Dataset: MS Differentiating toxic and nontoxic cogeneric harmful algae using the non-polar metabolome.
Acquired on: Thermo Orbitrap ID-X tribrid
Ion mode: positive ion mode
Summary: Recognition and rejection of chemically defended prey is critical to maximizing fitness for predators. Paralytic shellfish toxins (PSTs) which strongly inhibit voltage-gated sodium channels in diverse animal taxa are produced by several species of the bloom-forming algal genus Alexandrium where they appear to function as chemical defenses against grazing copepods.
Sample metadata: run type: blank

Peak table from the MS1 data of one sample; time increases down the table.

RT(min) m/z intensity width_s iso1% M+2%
9.80 936.895 2.3e5 4 56 17
9.80 988.926 5.4e4 5 62 -
9.80 1021.993 5.4e4 6 - -
9.82 471.452 2.3e5 165 - -
9.82 416.215 5.8e4 28 - -
9.83 383.363 1.2e5 73 - -
9.83 1020.989 7.5e4 8 - -
9.84 430.364 6.3e4 3 - -
9.85 950.911 1.3e5 7 70 24
9.85 503.320 8.5e4 61 - -
9.85 241.173 6.3e4 51 - -
9.85 861.832 5.5e4 3 - -
9.85 383.331 1.0e5 14 - -
9.85 336.326 6.9e4 53 - -
9.86 205.086 3.0e5 40 - -
9.86 393.291 1.8e5 4 - -
9.86 908.973 5.1e4 26 - -
9.87 976.926 5.5e4 6 64 -
9.88 352.321 7.5e4 46 - -
9.88 259.190 5.7e4 14 - -
9.89 384.347 9.5e4 60 - -
9.90 385.379 6.1e4 32 - -
9.90 457.436 6.0e4 45 - -
9.90 381.283 5.4e4 12 - -
9.92 506.420 2.4e5 150 - -
9.92 473.439 1.6e5 100 - -
9.92 173.448 7.1e4 24 - -
9.94 367.267 9.1e4 134 - -
9.96 964.927 8.2e4 6 85 -
9.97 393.291 1.7e5 7 - -
9.98 280.162 2.3e5 145 - -
9.98 481.399 6.7e4 13 - -
9.98 540.535 5.2e4 8 - -
9.99 502.316 2.2e5 116 - -
9.99 521.439 5.6e4 12 - -
10.00 566.889 7.4e4 9 - -
10.01 449.330 1.5e5 100 18 -
10.02 459.424 2.6e5 153 - -
10.02 380.280 2.1e5 39 - -
10.02 393.291 1.3e5 2 - -
10.02 507.424 8.6e4 70 - -
10.04 487.447 2.3e5 158 - -
10.04 1135.057 1.5e5 4 64 35
10.05 516.332 9.9e4 43 - -
10.05 283.175 5.4e4 11 - -
10.06 366.264 3.6e5 58 - -
10.06 450.358 1.2e5 152 - -
10.07 481.399 5.2e4 4 - -
10.09 290.269 8.0e4 28 - -
10.10 455.457 5.0e4 33 - -
10.11 352.248 5.1e4 6 - -
10.11 173.448 7.7e4 7 - -
10.12 393.291 1.7e5 7 13 -
10.13 415.273 9.1e4 16 - -
10.16 473.431 4.0e5 167 - -
10.20 1163.088 2.4e5 4 80 34
10.20 383.331 1.1e5 14 - -
10.21 488.450 7.5e4 29 - -
10.21 412.853 7.0e4 72 - -
10.24 393.291 1.8e5 3 - -
10.24 296.258 8.5e4 5 - -
10.26 415.273 8.8e4 11 - -
10.26 173.449 7.0e4 10 - -
10.30 393.291 1.5e5 4 - -
10.31 464.373 4.7e5 162 - -
10.34 296.258 8.3e4 6 - -
10.35 366.264 3.5e5 82 - -
10.35 393.291 1.7e5 2 - -
10.36 1191.120 2.2e5 4 70 37
10.36 439.426 9.2e4 12 - -
10.38 158.964 1.2e5 36 - -
10.39 552.553 1.0e5 23 - -
10.40 393.291 1.4e5 5 - -
10.40 474.435 1.2e5 153 - -
10.40 383.331 1.1e5 16 - -
10.40 415.273 9.8e4 6 - -
10.42 344.228 5.1e4 14 - -
10.43 770.851 1.0e5 22 - -
10.45 205.086 3.2e5 68 - -
10.45 494.411 2.9e5 78 - -
10.45 296.258 8.8e4 18 - -
10.46 480.396 5.0e5 155 - -
10.49 393.291 1.5e5 4 - -
10.50 225.209 1.5e5 36 - -
10.51 535.455 7.9e4 13 - -
10.51 453.441 7.3e4 8 - -
10.53 1219.151 7.6e4 4 89 57
10.53 432.238 7.2e4 141 - -
10.54 158.964 1.6e5 11 - -
10.55 209.201 6.1e4 32 - -
10.55 459.416 5.4e4 3 - -
10.61 383.331 9.9e4 5 - -
10.61 447.904 5.5e4 21 - -
10.63 284.910 5.8e4 5 - -
10.64 393.291 1.4e5 5 - -
10.65 478.844 9.4e4 69 - -
10.66 684.803 6.1e4 80 - -
10.67 383.331 1.3e5 63 - -
10.67 173.448 7.6e4 10 - -
10.68 521.439 4.9e4 6 - -
10.69 285.154 9.0e4 11 - -
10.69 158.081 8.7e4 12 - -
10.70 481.399 5.0e4 18 - -
10.73 393.291 1.5e5 3 - -
10.73 425.447 5.7e4 11 - -
10.74 296.258 6.8e4 14 - -
10.75 700.627 7.2e4 3 - -
10.76 393.291 1.3e5 3 - -
10.77 472.455 8.9e4 103 - -
10.78 415.273 1.3e5 28 - -
10.79 437.193 2.0e5 124 - -
10.80 218.920 8.9e4 56 - -
10.81 694.832 6.0e4 18 - -
10.83 380.280 1.7e5 72 - -
10.83 465.377 1.5e5 148 - -
10.87 393.291 1.7e5 7 - -
10.87 438.197 6.5e4 23 - -
10.88 546.831 1.0e5 108 - -
10.94 886.768 6.6e4 9 - -
10.95 318.240 8.7e4 33 - -
10.95 830.807 4.9e4 8 - -
10.96 436.325 7.6e4 23 - -
10.96 173.448 7.1e4 13 - -
10.97 490.869 1.1e5 83 - -
10.98 498.901 3.3e5 52 - -
10.98 770.851 1.3e5 27 - -
10.98 296.258 6.5e4 3 - -
11.00 274.274 1.2e5 147 - -
11.00 901.899 4.5e5 5 70 24
11.01 449.337 5.5e4 8 - -
11.02 393.291 1.6e5 16 - -
11.02 444.405 8.0e4 120 - -
11.02 888.765 6.0e4 6 - -
11.06 352.898 1.4e5 113 - -
11.07 498.901 3.5e5 2 - -
11.08 682.806 9.3e4 93 - -
11.09 556.860 2.3e5 94 - -
11.09 225.209 1.5e5 44 - -
11.09 296.258 8.1e4 8 - -
11.10 538.538 5.5e4 8 - -
11.11 410.856 9.7e4 103 - -
11.12 305.157 9.9e4 112 - -
11.13 616.815 6.6e4 80 - -
11.14 408.308 1.4e5 100 - -
11.14 173.448 8.0e4 14 - -
11.15 296.258 7.2e4 7 - -
11.17 205.086 3.0e5 25 - -
11.17 481.399 5.0e4 11 - -
11.18 752.790 5.9e4 45 - -
11.19 406.329 1.1e5 125 - -
11.19 614.818 1.1e5 64 - -
11.19 480.841 6.7e4 12 - -
11.20 818.781 8.5e4 32 - -
11.22 393.291 1.4e5 2 - -
11.22 441.297 9.1e4 42 - -
11.24 394.301 1.5e5 87 - -
11.24 384.207 7.6e4 72 - -
11.25 354.895 5.9e4 4 - -
11.26 362.926 3.0e5 77 - -
11.26 393.291 1.6e5 8 - -
11.26 626.844 7.5e4 12 - -
11.27 415.273 1.2e5 51 - -
11.27 296.258 6.4e4 7 - -
11.29 929.931 1.6e5 5 76 26
11.30 548.828 8.0e4 19 - -
11.32 801.720 6.7e4 16 - -
11.33 420.885 2.6e5 80 - -
11.33 580.585 8.6e4 39 - -
11.33 320.256 6.6e4 47 - -
11.34 216.923 2.5e5 105 - -
11.34 376.319 5.9e4 15 - -
11.35 438.197 6.4e4 14 - -
11.36 553.557 6.5e4 37 - -
11.36 493.480 5.1e4 12 - -
11.38 360.324 8.6e4 71 - -
11.40 524.522 1.8e5 66 - -
11.40 482.475 5.1e4 22 - -
11.41 393.291 1.5e5 4 - -
11.41 422.882 9.3e4 36 - -
11.41 549.471 6.2e4 11 - -
11.41 296.258 6.0e4 3 - -
11.42 608.616 6.1e4 23 - -
11.44 217.105 1.4e5 86 - -
11.44 750.793 1.0e5 11 - -
11.44 285.154 7.6e4 34 - -
11.45 453.167 4.9e4 29 - -
11.46 393.291 1.4e5 3 - -
11.46 886.768 7.6e4 15 - -
11.48 488.872 2.8e5 103 8 -
11.48 261.131 2.2e5 121 - -
11.48 150.027 1.1e5 54 - -
11.48 296.258 6.7e4 4 - -
11.49 525.525 7.0e4 25 - -
11.51 383.204 3.1e5 107 - -
11.51 393.291 1.3e5 3 - -
11.52 205.086 2.6e5 16 - -
11.53 216.923 2.7e5 14 - -
11.55 393.291 1.3e5 3 - -
11.56 558.857 1.0e5 35 - -
11.56 173.448 7.1e4 6 - -
11.56 481.399 5.2e4 3 - -
11.57 380.280 1.5e5 8 - -
11.57 786.701 1.0e5 21 - -
11.58 692.422 5.0e4 8 - -
11.59 798.587 5.1e4 21 - -
11.60 552.553 1.7e5 60 - -
11.60 957.962 8.0e4 6 64 -
11.62 296.258 8.6e4 11 24 -
11.63 250.178 6.2e4 24 - -
11.63 954.756 5.9e4 12 - -
11.63 636.647 4.9e4 7 - -
11.67 420.885 2.8e5 23 - -
11.67 435.322 2.5e5 126 - -
11.67 1022.743 5.1e4 8 - -
11.68 624.847 2.0e5 86 17 -
11.68 898.795 5.6e4 7 - -
11.69 692.835 2.2e5 68 - -
11.69 694.832 6.7e4 22 - -
11.70 803.543 2.6e5 12 48 15
11.70 760.822 2.1e5 14 - -
11.70 896.797 1.5e5 12 - -
11.70 691.418 8.2e4 69 - -
11.70 650.850 5.0e4 7 - -
11.71 429.240 3.6e5 10 26 -
11.71 1100.759 1.1e5 6 - -
11.71 1168.747 9.2e4 7 50 36
11.71 783.575 8.5e4 42 60 -
11.71 295.957 8.0e4 6 - -
11.71 173.449 7.1e4 28 - -
11.72 828.810 1.6e5 16 - -
11.72 1032.772 1.4e5 7 22 22
11.72 867.818 1.1e5 5 - -
11.72 762.819 6.4e4 16 - -
11.73 302.144 2.7e5 107 - -
11.73 964.784 1.3e5 11 - -
11.73 1236.734 8.0e4 6 - -
11.73 1003.792 6.6e4 7 - -
11.73 1343.729 6.4e4 6 - -
11.73 365.136 6.4e4 7 - -
11.73 371.101 6.0e4 11 - -
11.73 1111.290 5.8e4 5 129 -
11.73 697.849 5.3e4 4 - -
11.73 583.879 5.1e4 9 - -
11.74 395.411 2.2e5 4 23 -
11.74 736.857 2.0e5 5 - -
11.74 317.115 1.0e5 9 22 -
11.74 1105.774 9.0e4 6 38 36
11.74 1139.767 9.0e4 3 - -
11.74 1037.786 7.5e4 6 59 -
11.74 907.327 7.3e4 5 134 -
11.74 935.805 7.2e4 7 - -
11.74 731.843 6.8e4 6 - -
11.74 744.851 6.5e4 3 - -
11.74 1304.721 6.1e4 8 - -
11.74 1315.252 5.7e4 4 - -
11.74 582.863 4.9e4 9 - -
11.75 1110.788 4.6e5 7 16 8
11.75 1178.775 3.8e5 6 19 -
11.75 1314.750 2.1e5 6 24 -
11.75 872.832 2.0e5 6 16 -
11.75 1144.782 1.5e5 4 28 -
11.75 499.905 1.4e5 6 30 -
11.75 668.870 1.3e5 4 - -
11.75 1450.725 1.2e5 4 29 -
11.75 1280.757 1.1e5 5 30 -
11.75 901.812 9.3e4 7 52 39
11.75 833.824 8.3e4 6 - -
11.75 1348.744 8.2e4 4 - -
11.75 1416.732 7.9e4 6 - -
11.75 799.831 7.6e4 5 - -
11.75 969.799 7.5e4 6 62 -
11.75 1145.284 7.0e4 5 - -
11.75 948.813 6.8e4 2 - -
11.75 1043.302 6.8e4 5 164 -
11.75 1484.719 6.7e4 2 - -
11.75 765.837 6.4e4 7 - -
11.75 975.315 6.1e4 6 179 -
11.75 805.347 5.9e4 6 - -
11.75 324.217 5.3e4 8 - -
11.75 1377.723 5.0e4 6 - -
11.75 1213.270 4.9e4 3 - -
11.76 1042.801 4.8e5 7 23 7
11.76 1246.763 2.8e5 6 29 -
11.76 804.845 2.6e5 5 - -
11.76 940.819 1.9e5 5 26 -
11.76 1008.807 1.8e5 5 - -
11.76 1212.769 1.4e5 6 24 -
11.76 839.340 7.3e4 6 - -
11.76 1077.296 7.3e4 7 - -
11.76 1654.688 6.9e4 3 - -
11.76 1009.309 6.3e4 5 - -
11.76 941.321 6.2e4 6 81 -
11.76 1179.277 5.8e4 5 124 -
11.76 737.359 5.8e4 4 - -
11.76 771.353 5.6e4 6 - -
11.76 242.926 5.5e4 7 - -
11.76 1241.749 5.5e4 5 46 -
11.76 158.964 4.6e5 7 - -
11.76 294.939 2.1e5 9 - -
11.76 1076.794 1.6e5 5 - -
11.76 1586.700 7.5e4 4 - -
11.76 1071.780 7.0e4 6 55 -
11.76 424.897 6.1e4 7 - -
11.76 1207.755 6.0e4 6 - -
11.76 1016.800 5.3e4 9 - -
11.76 859.833 4.9e4 5 - -
11.77 608.877 2.1e5 12 - -
11.77 1382.738 1.5e5 6 - -
11.77 1518.713 9.9e4 5 - -
11.77 446.888 8.4e4 6 - -
11.77 472.902 7.1e4 9 - -
11.77 1004.792 7.1e4 2 - -
11.77 1173.761 6.4e4 7 - -
11.77 514.875 6.2e4 4 - -
11.77 492.884 5.7e4 9 - -
11.78 703.867 1.3e5 8 - -
11.78 873.334 6.9e4 4 - -
11.78 948.814 5.0e4 4 - -
11.79 540.889 1.6e5 10 - -
11.79 288.922 1.2e5 8 - -
11.79 560.872 4.9e4 7 - -
11.80 1152.774 5.1e4 7 - -
11.81 744.852 5.4e4 5 - -
11.82 167.154 7.3e4 7 - -
11.82 844.795 5.6e4 5 - -
11.83 194.118 1.6e5 6 - -
11.83 776.808 6.1e4 3 - -
11.84 436.870 1.2e5 4 - -
11.84 572.845 1.1e5 3 - -
11.84 504.858 1.0e5 4 - -
11.84 640.833 8.1e4 4 - -
11.84 708.820 7.7e4 4 - -
11.85 368.883 8.7e4 6 - -
11.85 232.908 6.0e4 6 - -
11.86 300.895 1.1e5 6 - -
11.86 374.839 5.7e4 5 - -
11.86 442.827 5.2e4 5 - -
11.87 170.066 1.7e5 2 - -
11.87 201.008 8.7e4 2 - -
11.87 189.097 6.0e4 2 - -
11.89 164.921 1.8e5 7 - -
11.89 306.852 9.0e4 6 - -
11.89 284.870 6.9e4 6 - -
11.90 679.512 3.3e5 3 - -
11.90 786.588 2.9e5 2 53 -
11.90 772.572 2.8e5 2 45 12
11.90 460.269 2.6e5 2 32 -
11.90 397.415 2.0e5 2 32 -
11.90 490.374 1.9e5 2 25 -
11.90 453.344 1.9e5 2 - -
11.90 432.280 1.7e5 2 18 -
11.90 520.333 1.7e5 2 15 -
11.90 476.307 1.7e5 2 25 -
11.90 388.254 1.7e5 2 20 -
11.90 415.212 1.4e5 2 - -
11.90 379.014 1.4e5 3 - -
11.90 564.359 1.2e5 2 - -
11.90 886.619 1.1e5 3 53 -
11.90 425.447 1.0e5 2 29 -
11.90 750.559 9.7e4 2 52 -
11.90 608.385 9.2e4 2 - -
11.90 369.384 9.0e4 2 - -
11.90 341.353 8.9e4 2 - -
11.90 872.604 8.3e4 3 54 -
11.90 652.412 8.0e4 3 - -
11.90 502.316 7.2e4 2 - -
11.90 484.384 7.1e4 3 - -
11.90 764.575 6.4e4 2 39 -
11.90 327.201 6.4e4 3 - -
11.90 513.843 6.3e4 3 - -
11.90 708.512 5.9e4 4 39 -
11.90 484.520 5.0e4 2 - -
